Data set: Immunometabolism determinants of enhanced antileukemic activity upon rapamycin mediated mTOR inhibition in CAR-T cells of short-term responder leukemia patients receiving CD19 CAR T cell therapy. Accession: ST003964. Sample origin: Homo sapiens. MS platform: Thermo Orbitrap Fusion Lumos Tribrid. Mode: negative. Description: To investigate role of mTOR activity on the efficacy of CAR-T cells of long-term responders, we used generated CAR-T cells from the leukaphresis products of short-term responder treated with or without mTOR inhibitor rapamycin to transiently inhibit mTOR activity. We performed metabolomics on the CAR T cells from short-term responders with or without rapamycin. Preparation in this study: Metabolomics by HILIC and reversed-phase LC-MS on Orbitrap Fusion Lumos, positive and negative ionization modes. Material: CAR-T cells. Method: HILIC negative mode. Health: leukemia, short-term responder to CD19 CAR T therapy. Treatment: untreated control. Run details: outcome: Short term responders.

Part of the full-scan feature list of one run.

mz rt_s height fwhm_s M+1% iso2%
299.1136 169 4.7e4 12 - -
92.9750 169 4.4e4 37 - -
113.9943 169 9.7e4 213 - -
249.8408 169 4.6e4 10 - -
125.8999 170 2.6e5 34 - -
223.7983 170 2.1e5 24 - -
136.8629 170 1.5e5 32 - -
225.7959 170 1.2e5 23 - -
127.8974 170 8.8e4 35 - -
136.9670 170 7.1e4 39 - -
271.1914 170 5.1e4 5 - -
767.5264 170 4.3e4 8 - -
160.9374 171 2.1e5 64 - -
221.8005 171 1.4e5 27 - -
159.8868 171 5.1e4 28 - -
246.9842 171 5.0e4 44 - -
103.9568 171 1.9e5 96 - -
114.9205 171 5.1e4 4 - -
116.9247 172 5.1e4 7 - -
791.5253 172 4.3e4 26 - -
130.9312 173 2.0e5 34 - -
132.9294 173 8.5e4 35 - -
121.9719 173 7.0e4 18 - -
120.0568 173 8.1e4 30 - -
257.1031 173 4.9e4 74 - -
210.8840 173 4.4e4 26 - -
327.1912 173 4.3e4 7 - -
147.9466 174 5.1e5 105 - -
149.9447 174 2.4e5 43 - -
182.9550 174 1.3e5 39 - -
114.9205 174 6.3e4 4 - -
768.5551 174 5.4e4 46 - -
268.1303 174 4.3e4 34 - -
241.9963 175 2.2e5 104 - -
160.9371 175 2.1e5 4 - -
775.5502 175 1.5e5 11 50 -
180.0337 175 8.8e4 193 - -
241.0721 175 4.9e4 31 - -
758.5357 175 4.6e4 7 - -
473.2826 175 8.6e4 25 - -
112.9814 175 7.0e4 7 - -
115.0150 175 6.7e4 9 - -
201.9575 176 4.1e5 289 - -
773.5346 176 6.9e4 14 - -
154.9475 176 6.5e4 85 - -
116.9337 178 1.8e5 31 - -
240.0361 178 5.5e4 54 - -
254.9611 178 4.8e4 70 - -
225.0076 178 4.7e4 12 - -
237.0617 178 1.9e5 63 - -
177.0405 179 4.2e5 59 - -
287.9793 179 2.9e5 27 - -
165.0193 179 2.8e5 133 - -
313.2385 179 6.9e4 210 - -
114.9203 179 5.2e4 9 - -
277.1446 179 4.3e4 29 - -
747.5194 179 4.3e5 12 52 16
432.9538 179 8.7e4 205 - -
285.9794 179 7.2e4 53 - -
105.9605 179 4.8e4 35 - -
153.0899 179 4.3e4 23 - -
158.9467 180 9.2e4 20 - -
88.0151 180 4.6e4 17 - -
242.4978 181 5.5e4 58 - -
758.5363 182 4.2e4 8 - -
149.0456 184 3.0e5 55 - -
121.0777 184 9.6e4 20 - -
287.9697 184 7.1e4 8 - -
174.0560 184 4.3e4 39 - -
120.0715 185 8.5e4 12 - -
116.9247 185 7.5e4 7 - -
121.0295 185 5.2e5 30 - -
267.7479 186 8.9e4 26 - -
222.0490 186 5.5e4 62 - -
258.7822 186 5.3e4 20 - -
114.9206 186 5.1e4 14 - -
122.0840 186 4.5e4 53 - -
265.7499 186 4.4e4 21 - -
119.0652 186 4.3e4 10 - -
164.0510 186 6.8e4 18 - -
269.7459 186 6.3e4 25 - -
116.0354 187 2.8e5 32 - -
212.0331 188 1.1e5 35 - -
229.1445 188 9.8e4 54 - -
768.5565 188 4.6e4 4 - -
180.8130 189 2.0e5 27 - -
112.9893 189 1.4e5 16 - -
116.9336 190 1.5e5 3 - -
288.0095 190 1.2e5 40 - -
202.8598 190 1.9e5 21 - -
178.8153 191 4.0e5 26 - -
186.1136 191 1.2e5 19 - -
373.1021 191 7.8e4 15 - -
267.9495 191 6.4e4 16 - -
257.7337 191 5.4e4 19 - -
341.1071 191 5.3e4 20 - -
176.0565 191 1.5e5 31 - -
160.9220 191 4.8e4 13 - -
224.7628 192 3.7e5 17 - -
158.9314 192 5.6e4 5 - -
78.9216 192 1.2e5 10 - -
313.6959 192 4.6e4 13 - -
169.8496 193 4.9e5 20 - -
116.9240 193 7.3e4 8 - -
180.8422 194 3.5e5 15 - -
375.1000 194 7.5e4 17 - -
204.8579 194 6.6e4 18 - -
90.0278 194 4.6e4 137 - -
222.7648 194 5.1e5 17 - -
258.9646 194 2.4e5 17 - -
220.7668 194 2.1e5 15 - -
171.8477 194 1.6e5 20 - -
200.8618 194 1.4e5 19 - -
257.9807 194 1.0e5 15 - -
112.9817 194 9.8e4 9 - -
226.7610 194 9.7e4 14 - -
112.9818 194 8.9e4 13 - -
303.6813 194 5.4e4 14 - -
181.8423 194 5.1e4 14 - -
301.6830 194 4.8e4 11 - -
355.0554 194 4.7e4 16 - -
309.8973 195 1.8e5 16 - -
163.8965 195 5.6e4 16 - -
160.8430 195 4.3e4 9 - -
178.8442 195 3.8e5 15 - -
256.9667 195 2.1e5 17 - -
179.8443 195 4.1e4 11 - -
307.8995 196 1.8e5 18 - -
78.9215 196 1.5e5 6 - -
80.9195 196 1.3e5 6 - -
255.9827 196 1.0e5 15 - -
259.7314 196 5.1e4 18 - -
162.9200 196 4.5e4 13 - -
242.4978 196 4.4e4 7 - -
167.8515 196 3.6e5 21 - -
176.8174 196 2.6e5 26 - -
160.9374 196 2.0e5 39 - -
80.9191 196 1.6e5 5 - -
71.0138 196 1.5e5 65 - -
164.0512 196 7.1e4 10 - -
158.9482 196 7.0e4 5 - -
165.8944 196 6.0e4 17 - -
271.9776 196 4.8e4 17 - -
174.9067 196 4.4e4 5 - -
115.0401 197 5.1e5 67 - -
116.9336 197 1.6e5 5 - -
311.6975 197 5.5e4 14 - -
182.8250 197 4.8e4 10 - -
85.0295 198 3.0e5 59 - -
158.9469 198 7.5e4 13 - -
744.5580 198 6.4e4 16 - -
375.0307 198 5.1e4 10 - -
273.9761 198 4.9e4 15 - -
74.0329 198 4.4e4 13 - -
355.0446 199 7.7e4 19 - -
354.0524 202 3.9e5 21 - -
287.9697 202 7.3e4 14 - -
288.0239 202 6.4e4 62 - -
116.9335 202 1.5e5 6 - -
220.0463 203 4.2e4 12 - -
345.9999 204 5.0e4 56 - -
187.1340 205 4.2e4 10 - -
208.9842 205 4.1e4 45 - -
96.9601 205 4.7e4 135 - -
298.0471 205 4.5e4 25 - -
112.9901 206 1.3e5 7 - -
132.0383 206 5.0e4 49 - -
342.0913 206 1.4e5 58 - -
288.0293 207 4.4e4 6 - -
126.0560 207 4.4e4 4 - -
121.0295 208 5.0e5 19 - -
122.0329 208 4.6e5 110 - -
116.0100 208 1.5e5 187 - -
142.9441 208 4.1e4 19 - -
114.9206 209 6.2e4 17 - -
449.1502 209 6.1e4 14 - -
255.0470 209 5.5e4 29 - -
172.0979 209 4.7e4 27 - -
116.9236 209 7.2e4 16 - -
151.0401 210 9.2e4 165 - -
136.0485 210 8.5e4 44 - -
158.9314 210 6.1e4 20 - -
243.1795 210 4.2e4 5 - -
112.9820 210 1.1e5 15 - -
228.0281 210 8.0e4 29 - -
287.9794 211 3.1e5 45 11 -
116.9247 211 9.1e4 8 - -
158.9331 211 7.8e4 16 - -
97.0408 213 6.0e4 55 - -
789.5090 214 6.8e4 26 - -
791.5236 214 5.7e4 39 - -
271.1915 214 4.8e4 50 - -
114.9206 214 4.3e4 4 - -
287.9698 215 6.4e4 9 - -
278.1847 215 4.6e4 142 - -
765.5090 215 4.6e4 33 - -
186.0772 215 4.4e4 24 - -
246.9844 215 5.3e4 37 - -
158.9463 217 7.2e4 12 - -
114.9204 217 4.7e4 2 - -
99.0452 218 1.6e5 54 - -
131.0714 219 1.8e5 39 - -
112.9896 220 1.3e5 17 - -
137.0277 220 9.6e4 30 - -
121.0295 221 4.8e5 11 - -
116.9337 221 1.6e5 13 - -
112.9898 221 1.3e5 13 - -
287.9697 221 6.6e4 8 - -
112.9899 222 9.9e4 8 - -
357.1022 223 5.2e4 46 - -
182.0129 223 1.4e5 21 - -
140.0102 223 1.0e5 11 - -
225.7959 223 9.5e4 38 - -
136.8629 224 1.2e5 69 - -
288.0095 224 1.1e5 38 - -
767.5247 224 6.4e4 44 - -
212.8347 225 5.1e4 57 - -
293.1952 225 4.2e4 45 - -
112.9806 226 7.8e4 5 - -
114.9205 226 4.6e4 8 - -
164.0354 226 9.1e4 68 - -
116.9237 226 6.7e4 15 - -
214.8326 228 6.0e4 44 50 -
447.1346 228 5.1e5 15 22 -
112.9899 228 1.2e5 14 - -
164.0369 229 1.3e5 16 - -
116.9247 229 7.4e4 9 - -
247.8429 229 6.7e4 63 - -
261.9421 229 5.4e4 23 - -
223.7983 230 2.0e5 37 - -
88.0150 230 4.8e4 22 - -
132.8679 231 4.1e5 87 - -
134.8653 231 3.0e5 74 - -
221.8005 231 1.3e5 37 - -
114.9206 231 6.7e4 8 - -
245.8449 231 5.5e4 68 - -
263.9685 231 5.2e4 55 - -
351.0762 232 2.6e5 23 17 -
222.0021 232 1.7e5 44 - -
163.0595 232 1.5e5 36 - -
116.9337 232 1.5e5 15 - -
458.2269 232 5.1e4 36 - -
91.0554 232 4.8e4 42 - -
305.9868 232 4.3e4 37 - -
137.0949 232 3.8e5 42 - -
260.0314 232 4.4e4 19 - -
150.0278 233 8.9e4 55 - -
303.9613 233 5.0e4 45 - -
249.0210 233 2.0e5 50 - -
164.0515 233 1.2e5 35 - -
158.9466 233 7.0e4 19 - -
223.9992 233 5.8e4 52 - -
331.0082 233 5.0e4 39 - -
282.2521 233 4.8e4 10 - -
769.5383 233 4.6e4 43 - -
163.0401 234 2.7e5 67 - -
745.5308 234 5.6e4 41 - -
164.0538 235 5.1e4 34 - -
164.0503 235 8.0e4 43 - -
302.0783 236 6.9e4 47 - -
741.5099 236 6.3e4 19 - -
121.0295 236 4.8e5 7 - -
116.9305 236 1.0e5 11 - -
249.0629 236 8.8e4 13 - -
715.4931 236 5.1e4 38 - -
312.2992 236 4.2e4 6 - -
762.5385 237 1.1e5 38 - -
247.0499 237 6.3e4 43 - -
114.9204 237 5.3e4 6 - -
112.9902 239 1.1e5 9 - -
134.9870 242 5.4e4 19 - -
150.0020 242 4.1e4 73 - -
309.1170 243 5.9e4 30 - -
258.8643 243 4.5e4 42 - -
122.9809 244 4.3e4 6 - -
743.5246 245 4.6e5 56 42 -
761.5350 245 2.3e5 51 - -
758.5361 245 4.9e4 37 - -
271.1915 245 4.1e4 79 - -
116.9310 246 1.1e5 3 - -
351.2205 246 5.7e4 109 - -
116.9332 247 1.2e5 8 - -
112.9905 247 8.8e4 7 - -
80.9652 247 4.8e4 134 - -
158.9354 248 1.5e5 4 - -
112.9819 248 8.1e4 15 - -
116.9238 248 6.4e4 13 - -
88.0150 248 4.5e4 80 - -
130.9573 249 4.2e4 98 - -
183.0044 250 5.3e4 240 - -
158.9468 250 6.9e4 15 - -
116.9336 251 1.4e5 21 - -
112.9890 251 1.3e5 4 - -
122.9799 251 5.8e4 8 - -
114.9206 251 4.6e4 6 - -
158.9461 252 7.1e4 20 - -
216.8537 253 8.0e4 161 - -
328.1682 253 4.8e4 110 - -
201.9059 253 4.5e4 69 - -
341.1793 253 4.2e4 56 - -
158.9313 254 6.0e4 16 - -
763.5968 254 5.4e4 74 - -
114.9205 254 4.7e4 5 - -
112.9821 255 8.2e4 6 - -
172.0979 257 5.3e4 56 - -
116.9247 257 6.9e4 6 - -
116.9243 258 6.5e4 23 - -
207.0615 258 5.9e4 43 - -
122.9705 258 4.6e4 10 - -
316.8902 258 4.3e4 27 - -
238.9129 259 8.3e4 48 - -
222.0772 259 4.6e4 77 - -
204.0870 260 1.7e5 56 - -
214.1449 260 5.0e4 72 - -
114.9205 260 4.7e4 3 - -
270.2520 260 4.4e4 7 - -
74.0328 260 4.1e4 59 - -
257.0780 261 5.5e4 14 - -
119.9470 261 5.1e4 88 - -
281.0893 261 4.6e4 16 - -
114.9206 262 5.1e4 9 - -
449.1503 262 5.7e4 19 - -
298.0470 262 4.4e4 54 - -
194.9059 263 7.7e4 59 - -
287.9794 264 2.3e5 11 - -
158.9469 264 7.1e4 21 - -
257.1031 264 4.4e4 134 - -
111.0452 264 4.4e4 81 - -
112.9895 265 1.3e5 19 - -
256.9611 265 7.9e4 70 - -
287.9697 265 5.8e4 3 - -
405.2680 266 5.2e4 129 - -
135.9710 267 9.8e4 187 - -
124.1219 267 4.2e4 112 - -
121.0295 268 4.5e5 14 - -
180.0421 269 5.3e4 59 - -
246.9842 269 4.7e4 24 - -
114.9203 270 4.4e4 5 - -
166.0986 272 4.1e4 30 - -
180.0382 272 1.2e5 76 - -
116.9330 273 1.2e5 12 - -
112.9899 273 1.2e5 23 - -
222.9010 273 6.1e4 69 - -
161.9357 275 7.6e4 61 - -
217.1082 275 4.2e4 76 - -
305.9868 275 4.1e4 73 - -
122.9705 275 4.8e4 3 - -
198.9543 276 7.1e4 40 - -
121.0295 276 4.7e5 12 - -
278.1761 278 4.1e4 10 - -
112.9899 279 1.4e5 14 - -
122.0893 279 5.9e4 5 - -
138.9876 279 8.3e4 49 - -
114.9206 279 5.4e4 14 - -
244.9760 279 4.7e4 123 - -
112.9898 280 1.6e5 5 - -
122.0885 280 8.1e4 5 - -
288.0096 280 1.0e5 23 - -
122.9805 280 8.4e4 28 - -
182.9973 280 4.4e4 6 - -
112.9901 282 1.2e5 6 - -
94.9950 283 4.5e4 202 - -
158.9473 284 5.7e4 4 - -
150.0019 284 4.1e4 73 - -
288.0293 285 4.4e4 32 - -
112.9812 286 9.1e4 9 - -
149.0244 286 5.7e4 148 - -
122.9779 288 6.9e4 4 - -
293.1953 289 4.1e4 39 - -
148.0404 290 8.5e4 47 - -
112.9900 290 1.1e5 11 - -
260.9967 290 5.0e4 422 - -
112.9925 291 4.5e4 9 - -
152.0434 291 5.1e4 113 - -
202.9576 292 4.2e4 70 - -
117.0557 292 3.1e5 50 - -
114.9205 292 4.4e4 5 - -
112.9891 294 1.2e5 2 - -
116.9336 294 1.1e5 17 - -
158.9471 294 5.8e4 8 - -
114.9204 294 4.5e4 8 - -
288.9886 295 1.0e5 3 - -
149.9866 295 4.8e4 106 - -
112.9808 296 7.4e4 5 - -
122.9799 298 7.5e4 2 - -
121.0296 299 4.4e5 3 - -
122.9705 299 6.2e4 23 - -
112.9820 300 9.3e4 5 - -
127.0513 300 4.3e4 55 - -
121.0296 302 4.4e5 3 - -
182.9849 302 1.1e5 8 - -
121.0507 302 3.1e5 14 - -
114.9205 302 4.6e4 5 - -
288.9886 303 1.1e5 6 - -
114.9205 304 4.6e4 6 - -
122.0886 305 7.6e4 9 - -
112.9898 305 1.4e5 13 - -
112.9900 305 9.8e4 26 - -
122.9806 305 9.4e4 14 - -
158.9466 305 4.8e4 10 - -
